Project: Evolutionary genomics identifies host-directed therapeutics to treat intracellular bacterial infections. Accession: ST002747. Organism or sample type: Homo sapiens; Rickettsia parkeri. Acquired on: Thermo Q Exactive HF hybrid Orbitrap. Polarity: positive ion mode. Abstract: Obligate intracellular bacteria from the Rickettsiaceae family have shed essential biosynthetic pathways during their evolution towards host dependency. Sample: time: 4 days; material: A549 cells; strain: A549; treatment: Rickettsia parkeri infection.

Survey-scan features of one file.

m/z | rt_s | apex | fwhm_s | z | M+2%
908.7721 | 672 | 1.1e6 | 3 | - | -
772.6967 | 673 | 1.6e6 | 5 | 1 | -
1076.9581 | 673 | 1.6e6 | 7 | 1 | -
1090.9734 | 673 | 1.5e6 | 8 | 1 | 43
947.8042 | 673 | 8.8e5 | 8 | - | -
1065.9615 | 673 | 2.5e6 | 9 | - | -
1011.8359 | 673 | 2.1e6 | 5 | 1 | 15
934.7863 | 673 | 2.1e6 | 4 | - | -
957.9064 | 673 | 7.7e5 | 4 | - | -
424.3634 | 674 | 1.0e6 | 61 | - | -
994.9214 | 674 | 3.3e6 | 4 | 1 | -
924.8390 | 674 | 1.9e6 | 14 | 1 | -
956.8997 | 674 | 1.2e6 | 4 | - | -
915.7779 | 675 | 4.3e6 | 5 | 1 | -
941.7936 | 675 | 4.1e6 | 5 | 1 | 23
1020.9350 | 675 | 2.9e6 | 5 | 1 | -
891.7775 | 675 | 2.3e6 | 7 | 1 | -
988.8703 | 675 | 1.8e6 | 14 | 1 | -
950.8535 | 675 | 1.5e6 | 6 | 1 | 52
971.9248 | 675 | 1.5e6 | 7 | - | -
966.8838 | 675 | 9.7e5 | 4 | 1 | -
565.5551 | 675 | 1.5e6 | 4 | 1 | -
968.8629 | 676 | 7.6e6 | 9 | 1 | 31
962.8534 | 676 | 6.6e6 | 14 | 1 | -
822.7916 | 676 | 4.2e6 | 8 | 1 | 27
591.5711 | 676 | 1.6e6 | 5 | 1 | -
983.9237 | 676 | 8.8e5 | 3 | - | -
848.8078 | 676 | 6.3e6 | 9 | - | -
996.9342 | 676 | 1.9e6 | 6 | 1 | -
869.7967 | 676 | 9.5e5 | 4 | 1 | -
796.7757 | 676 | 9.0e5 | 7 | 1 | -
301.7956 | 677 | 2.7e6 | 4 | - | -
918.7955 | 677 | 8.3e5 | 15 | - | -
849.8111 | 677 | 4.1e6 | 8 | 1 | -
970.9199 | 677 | 2.1e6 | 7 | - | -
936.8891 | 677 | 1.4e6 | 5 | - | -
258.0979 | 677 | 7.7e5 | 5 | - | -
883.7729 | 678 | 6.5e6 | 7 | - | -
631.5660 | 678 | 2.2e6 | 8 | 1 | -
224.1758 | 678 | 9.6e5 | 59 | - | -
934.8722 | 678 | 6.8e6 | 7 | - | -
961.8990 | 678 | 5.7e6 | 8 | - | -
964.9181 | 678 | 4.8e6 | 6 | - | -
946.8716 | 678 | 4.8e6 | 8 | - | -
226.2112 | 678 | 3.4e6 | 7 | 2 | -
226.4620 | 678 | 2.1e6 | 7 | - | -
925.7620 | 678 | 1.9e6 | 8 | - | -
921.8631 | 678 | 1.4e6 | 7 | 1 | -
996.8852 | 678 | 1.1e6 | 11 | - | -
613.5585 | 678 | 1.0e6 | 17 | - | -
232.9660 | 679 | 1.3e6 | 9 | - | -
301.7879 | 679 | 3.0e6 | 6 | - | -
852.8019 | 680 | 7.0e6 | 6 | 1 | 25
935.8815 | 680 | 2.9e6 | 7 | - | -
579.5350 | 680 | 2.0e6 | 6 | 1 | -
965.9220 | 680 | 1.7e6 | 6 | - | -
926.7655 | 680 | 1.3e6 | 7 | - | -
903.2715 | 680 | 9.2e5 | 7 | 1 | -
341.2436 | 680 | 7.9e5 | 10 | - | -
960.8942 | 680 | 7.3e6 | 8 | - | -
226.2040 | 680 | 5.2e6 | 7 | 2 | -
605.5504 | 680 | 5.0e6 | 7 | 1 | 13
226.4548 | 680 | 3.5e6 | 7 | - | -
232.7078 | 680 | 3.2e6 | 7 | 2 | -
947.8803 | 680 | 2.7e6 | 8 | - | -
232.9586 | 680 | 2.1e6 | 7 | - | -
994.8767 | 681 | 3.7e6 | 9 | 1 | -
537.5360 | 681 | 1.0e6 | 6 | - | -
899.7468 | 681 | 9.6e5 | 7 | - | -
930.3302 | 681 | 7.7e5 | 3 | - | -
603.5344 | 681 | 3.6e6 | 9 | 1 | -
884.7718 | 681 | 3.0e6 | 7 | - | -
904.3365 | 681 | 1.2e6 | 3 | - | -
1096.9101 | 681 | 7.9e5 | 4 | - | -
324.2016 | 681 | 7.6e5 | 5 | - | -
1026.9426 | 682 | 6.5e6 | 10 | - | -
910.7855 | 682 | 5.7e6 | 6 | 1 | -
232.7153 | 682 | 1.9e6 | 9 | 2 | -
1020.8936 | 682 | 1.6e6 | 10 | - | -
935.8042 | 682 | 9.5e6 | 10 | 1 | 17
951.7773 | 682 | 1.7e6 | 9 | 1 | -
808.7753 | 682 | 1.6e6 | 6 | - | -
1084.9251 | 682 | 1.4e6 | 7 | - | -
565.5674 | 682 | 1.1e6 | 9 | - | -
239.2190 | 682 | 7.8e5 | 10 | - | -
905.3480 | 683 | 8.5e5 | 3 | - | -
1023.9524 | 683 | 8.4e5 | 6 | - | -
1027.9465 | 683 | 5.3e6 | 10 | - | -
521.5129 | 683 | 1.5e6 | 85 | - | -
239.2116 | 683 | 1.2e6 | 9 | - | -
1015.8900 | 683 | 8.0e5 | 7 | - | -
1040.9582 | 684 | 7.4e6 | 10 | 1 | 28
939.8573 | 684 | 1.1e7 | 11 | - | -
1085.9293 | 684 | 1.3e6 | 8 | - | -
1022.9500 | 684 | 1.2e6 | 8 | - | -
917.7923 | 685 | 1.5e6 | 6 | - | -
961.8200 | 685 | 4.8e6 | 9 | 1 | 25
900.8392 | 685 | 4.7e6 | 7 | - | -
874.8246 | 685 | 3.5e6 | 13 | 1 | -
894.8397 | 685 | 1.9e6 | 8 | - | -
1014.8872 | 685 | 8.8e5 | 14 | - | -
1032.8954 | 685 | 1.0e7 | 18 | - | -
1021.8976 | 685 | 1.1e6 | 9 | - | -
866.8177 | 685 | 1.0e6 | 4 | 1 | -
1058.9109 | 686 | 3.9e6 | 14 | 1 | -
987.8356 | 686 | 2.6e6 | 11 | - | -
926.8541 | 686 | 1.9e6 | 11 | - | -
901.8431 | 686 | 3.2e6 | 7 | 1 | -
947.9210 | 687 | 9.5e6 | 8 | - | -
881.8733 | 687 | 3.0e6 | 5 | 1 | -
843.7694 | 687 | 1.9e6 | 8 | - | -
794.7678 | 687 | 1.2e6 | 6 | - | -
589.5559 | 687 | 9.7e6 | 7 | 1 | -
892.8309 | 687 | 8.9e6 | 9 | 1 | -
1033.8987 | 687 | 8.2e6 | 18 | - | -
819.7808 | 687 | 6.7e6 | 6 | 1 | 20
964.8706 | 687 | 6.0e6 | 15 | - | -
1066.9739 | 687 | 3.8e6 | 12 | 1 | -
815.7468 | 687 | 2.8e6 | 6 | - | -
551.5036 | 687 | 2.6e6 | 5 | 1 | -
369.3518 | 687 | 1.8e6 | 5 | - | -
934.9106 | 688 | 3.4e6 | 7 | 1 | -
988.8348 | 688 | 1.7e6 | 10 | - | -
841.7622 | 688 | 1.0e7 | 8 | 1 | -
845.7962 | 688 | 5.3e6 | 7 | 1 | 23
577.5192 | 688 | 4.7e6 | 15 | 1 | -
892.8701 | 688 | 2.3e6 | 5 | 1 | -
857.7369 | 688 | 1.1e6 | 6 | - | -
883.7518 | 688 | 9.5e5 | 7 | 1 | -
867.7779 | 688 | 9.4e6 | 10 | 1 | -
948.9265 | 688 | 3.3e6 | 7 | 1 | -
1052.9588 | 688 | 3.0e6 | 12 | 1 | -
793.7651 | 688 | 2.4e6 | 5 | - | -
816.7505 | 688 | 1.9e6 | 5 | - | -
927.8582 | 688 | 1.3e6 | 10 | - | -
1039.9454 | 688 | 8.0e5 | 10 | - | -
933.9052 | 689 | 8.7e6 | 7 | - | -
880.8694 | 689 | 4.7e6 | 5 | - | -
894.8846 | 689 | 4.6e6 | 5 | 1 | 27
866.8470 | 689 | 1.7e6 | 5 | 1 | -
878.8528 | 689 | 1.1e6 | 4 | 1 | -
591.5711 | 690 | 3.2e6 | 8 | 1 | -
869.7847 | 690 | 1.8e6 | 9 | - | -
871.8126 | 690 | 9.7e5 | 7 | - | -
952.8692 | 690 | 8.6e5 | 14 | - | -
1092.9895 | 690 | 2.2e6 | 10 | 1 | -
923.8033 | 690 | 1.5e6 | 7 | 1 | -
1034.9093 | 691 | 1.0e7 | 15 | 1 | -
1078.9737 | 691 | 2.0e6 | 8 | 1 | -
1013.8512 | 691 | 1.8e6 | 10 | 1 | -
949.8197 | 691 | 1.2e6 | 6 | 1 | -
535.5089 | 691 | 1.1e6 | 9 | 1 | -
970.8784 | 691 | 8.3e6 | 9 | 1 | -
565.5515 | 691 | 3.3e6 | 8 | 1 | -
748.6975 | 691 | 8.1e5 | 3 | - | -
958.9178 | 692 | 2.5e6 | 8 | 1 | -
301.7977 | 692 | 1.1e6 | 7 | - | -
1119.0049 | 692 | 8.4e5 | 10 | - | -
775.7163 | 692 | 8.4e5 | 6 | 1 | -
1104.9896 | 693 | 8.6e5 | 9 | 1 | -
960.9269 | 693 | 8.0e5 | 7 | - | -
893.7930 | 694 | 3.4e6 | 10 | 1 | 22
972.9339 | 694 | 3.3e6 | 11 | 1 | -
774.7125 | 694 | 1.3e6 | 6 | - | -
1039.8659 | 694 | 9.0e5 | 10 | - | -
984.9338 | 694 | 1.4e6 | 3 | 1 | -
965.8759 | 696 | 5.0e6 | 6 | - | -
919.8082 | 696 | 3.3e6 | 5 | 1 | 26
998.9517 | 696 | 2.8e6 | 6 | 1 | 19
990.8851 | 696 | 2.1e6 | 13 | 1 | -
943.8091 | 696 | 1.2e6 | 10 | 1 | -
945.8212 | 696 | 9.6e5 | 7 | - | -
1024.9679 | 696 | 8.2e5 | 8 | 1 | -
800.7284 | 696 | 9.0e5 | 6 | 1 | -
1016.9014 | 696 | 8.8e5 | 14 | - | -
969.8233 | 696 | 8.6e5 | 5 | 1 | -
996.8925 | 697 | 3.5e6 | 11 | 1 | -
824.8074 | 697 | 1.1e6 | 9 | - | -
850.8231 | 698 | 4.4e6 | 9 | 1 | 20
1023.9104 | 698 | 1.4e6 | 8 | - | -
940.8694 | 699 | 1.1e7 | 11 | 1 | -
876.8393 | 699 | 4.1e6 | 8 | 1 | -
301.7894 | 699 | 2.1e6 | 6 | - | -
1086.9420 | 700 | 2.1e6 | 8 | 1 | -
1022.9071 | 700 | 1.9e6 | 8 | - | -
233.2191 | 700 | 1.4e6 | 6 | - | -
988.9229 | 700 | 4.5e6 | 8 | 1 | -
903.8616 | 700 | 1.7e6 | 10 | - | -
233.2115 | 700 | 1.6e6 | 6 | 2 | -
659.5978 | 700 | 9.2e5 | 5 | - | -
937.8198 | 700 | 9.6e6 | 8 | 1 | -
239.7231 | 700 | 1.6e6 | 6 | 2 | -
953.7952 | 700 | 1.2e6 | 7 | 1 | 39
239.9739 | 700 | 1.1e6 | 6 | - | -
959.9978 | 700 | 1.0e6 | 6 | - | -
233.4699 | 700 | 8.8e5 | 6 | - | -
826.7442 | 700 | 8.8e5 | 7 | 1 | -
990.9404 | 701 | 7.5e6 | 6 | 1 | 23
976.9268 | 701 | 6.7e6 | 6 | 1 | 24
880.8327 | 701 | 2.2e6 | 5 | 1 | 24
